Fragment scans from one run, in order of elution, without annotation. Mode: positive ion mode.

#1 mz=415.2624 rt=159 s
strong (>30%): 89.059 131.058 133.085 160.992 177.112 178.051 195.124 221.136 240.149 243.058 260.919 265.171 268.070 269.106 276.007 287.061 298.126 311.211 313.201 327.194 328.934 371.224

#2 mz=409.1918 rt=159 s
strong (>30%): 83.023 144.000 181.079 250.084 268.021 268.086 278.159 291.135 295.139 299.119 330.107 347.147 355.122 363.164 364.203 365.157 366.152 382.196 388.230 389.053 403.754 407.190

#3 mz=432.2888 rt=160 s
strong (>30%): 415.256 416.256
medium (5-30%): 87.047 89.060 100.120 127.014 133.085 193.122 197.024 221.136 265.158 315.983 327.205 347.103 350.096 352.022 361.037 371.228 372.239 399.076 399.171 429.336

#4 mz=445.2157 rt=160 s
strong (>30%): 265.143
medium (5-30%): 95.048 105.069 111.045 119.085 126.039 145.056 167.068 180.007 193.090 197.088 247.130 247.146 257.128 282.180 283.160 323.024 331.047 393.065 401.045 415.137 428.220

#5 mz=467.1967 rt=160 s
strong (>30%): 467.194
medium (5-30%): 117.065 124.033 153.132 181.068 232.069 233.011 239.112 257.108 287.128 330.960 339.040 343.795 343.983 344.204 350.170 354.144 396.114 403.091 430.099 447.166 450.215

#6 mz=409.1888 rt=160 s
strong (>30%): 407.185
medium (5-30%): 121.040 132.109 135.049 149.091 191.060 209.106 229.036 230.124 250.100 277.784 278.162 296.257 303.028 317.058 326.105 327.216 349.189 349.204 367.192 391.165 399.164

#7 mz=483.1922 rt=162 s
strong (>30%): 123.043 135.079 137.060 192.881 229.075 238.995 252.871 262.989 269.100 271.103 273.117 295.040 296.863 299.105 315.131 342.966 384.162 386.058 395.200 417.015 422.278 481.255

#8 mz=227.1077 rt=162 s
strong (>30%): 84.957 100.118 114.972 143.957 144.000 149.055 162.010 166.129 167.086 167.140 169.084 181.052 183.080 183.102 184.957 186.924 189.045 190.135 193.116 203.959 204.960 227.104

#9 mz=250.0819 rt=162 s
strong (>30%): 94.106 97.028 105.038 107.048 160.994 162.131 169.118 174.997 185.080 187.937 191.019 196.129 201.014 203.936 204.081 209.031 209.080 213.118 228.143 232.074 233.080 234.226

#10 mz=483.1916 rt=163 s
strong (>30%): 481.255
medium (5-30%): 137.060 190.088 202.035 205.094 211.112 218.036 219.127 238.095 252.126 259.069 283.152 309.116 313.129 317.154 332.090 352.145 389.136 401.427 425.004 447.237 469.166

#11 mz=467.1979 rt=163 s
strong (>30%): 467.191
medium (5-30%): 139.046 177.084 205.122 244.079 267.084 267.165 268.164 297.220 305.130 313.059 322.127 345.024 381.155 399.215 409.242 425.160 427.065 430.169 449.144 461.163 465.259

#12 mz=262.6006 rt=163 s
strong (>30%): 97.099 101.057 137.037 173.132 174.080 184.056 187.073 201.928 204.960 212.116 213.796 245.189 251.084 260.094
medium (5-30%): 143.996 162.007 162.991 171.118 173.061 208.161 215.109 239.109

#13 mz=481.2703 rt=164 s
strong (>30%): 137.057 138.065 150.061 221.033 237.154 246.118 251.072 251.131 265.106 267.165 278.036 280.116 292.015 339.099 414.145 422.258 427.250 430.078 439.149 458.340 467.191 473.003

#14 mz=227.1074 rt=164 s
strong (>30%): 227.103
medium (5-30%): 126.044 143.997 161.065 162.010 163.957 180.066 183.072 184.018 184.075 184.104 186.060 186.959 196.065 201.022 205.045 205.075 206.092 209.123 209.146 216.070 216.105

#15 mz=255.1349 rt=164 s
strong (>30%): 85.100 86.099 149.023 161.098 171.068 173.027 183.094 191.068 193.066 195.100 201.129 202.041 203.037 207.161 215.077 222.036 239.140 240.103 255.135
medium (5-30%): 220.220 227.012 230.948

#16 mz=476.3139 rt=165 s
strong (>30%): 459.277 474.202 476.309
medium (5-30%): 89.060 115.040 117.093 133.083 141.068 167.107 168.116 209.120 209.900 251.091 305.133 312.110 352.130 370.067 415.279 447.754 460.276 462.082 474.735

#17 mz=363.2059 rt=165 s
strong (>30%): 95.044 97.103 153.058 167.066 167.096 201.095 201.117 205.065 211.053 219.153 220.052 249.116 251.123 273.061 274.951 293.890 294.105 302.897 310.857 310.927 311.151 361.203

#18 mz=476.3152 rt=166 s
strong (>30%): 89.061 133.086 177.119 459.279 460.281 461.290
medium (5-30%): 107.045 113.061 122.913 131.069 239.968 265.157 269.060 279.138 302.921 308.121 320.100 325.057 377.093 419.223 448.205 473.219

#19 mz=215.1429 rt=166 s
strong (>30%): 154.124 172.133
medium (5-30%): 109.099 129.001 155.130 155.149 159.049 162.091 166.845 172.912 174.130 180.950 182.150 187.915 194.057 197.046 197.131 198.134 202.799 205.062

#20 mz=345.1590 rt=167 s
strong (>30%): 123.043 133.085 145.018 183.099 185.131 223.074 249.157 251.059 259.104 259.261 261.009 265.021 287.118 289.134 299.081 303.066 315.092 323.821 325.760 327.151 333.196 343.190

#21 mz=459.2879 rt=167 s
strong (>30%): 89.059 133.088 134.090 177.110 187.057 305.084 353.219 378.720 446.136
medium (5-30%): 89.077 91.077 159.115 183.040 203.077 221.141 228.113 271.126 283.179 307.078 399.290 415.242 441.272

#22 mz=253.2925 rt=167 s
strong (>30%): 85.101 89.058 113.136 125.130 149.023 175.105 184.979 192.100 195.099 197.077 201.038 204.087 208.164 210.036 211.008 213.921 231.054 235.925 249.063
medium (5-30%): 208.003 219.094 224.231

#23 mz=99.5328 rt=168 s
strong (>30%): 88.028 97.026
medium (5-30%): 88.910 94.988

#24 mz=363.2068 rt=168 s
strong (>30%): 128.038 134.966 135.084 135.116 165.021 167.086 179.061 181.081 193.090 212.061 227.069 232.064 233.007 248.059 281.015 287.076 291.176 346.118 347.177 352.100 360.252 361.245

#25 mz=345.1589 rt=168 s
strong (>30%): 95.087 115.149 123.043 131.085 141.027 152.044 161.062 181.084 194.057 205.099 212.075 231.054 252.916 257.111 287.071 299.109 301.111 304.068 309.176 325.376 327.122 342.101

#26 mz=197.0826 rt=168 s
strong (>30%): 197.079
medium (5-30%): 137.097 138.952 139.140 150.088 154.090 156.952 158.018 162.824 173.017 173.048 174.975 178.081 189.042
weak (<5%): 164.026

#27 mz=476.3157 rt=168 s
strong (>30%): 459.280
medium (5-30%): 89.061 131.069 133.087 134.043 144.066 177.116 178.119 179.130 199.103 205.028 221.080 240.156 293.171 304.026 309.195 356.116 359.135 392.146 424.426 460.280 474.289

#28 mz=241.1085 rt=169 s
strong (>30%): 241.108
medium (5-30%): 95.050 101.059 137.899 139.088 148.090 161.103 167.050 169.043 181.092 185.166 197.946 199.129 205.129 217.068 221.115 225.104 226.084
weak (<5%): 225.143

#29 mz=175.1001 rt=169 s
strong (>30%): 111.080 157.087
medium (5-30%): 83.082 100.934 113.097 123.023 139.079 158.005 158.093 160.105 160.127 165.011 167.910 168.978

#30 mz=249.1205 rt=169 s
strong (>30%): 249.117
medium (5-30%): 81.033 111.076 117.097 140.073 157.091 159.078 160.079 185.050 191.192 203.028 205.025 205.092 211.832 213.105 215.127 227.106 228.117 230.253 231.057 231.124 233.118

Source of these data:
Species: Homo sapiens
MS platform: maXis
Method: C18 reverse phase, ESI positive, maXis
Material: swab of mobile phone surface
Extract: ethanol-water (1:1)
Study: Trace detection of skin molecules on objects Volunteers 12-39 MS/MS Data
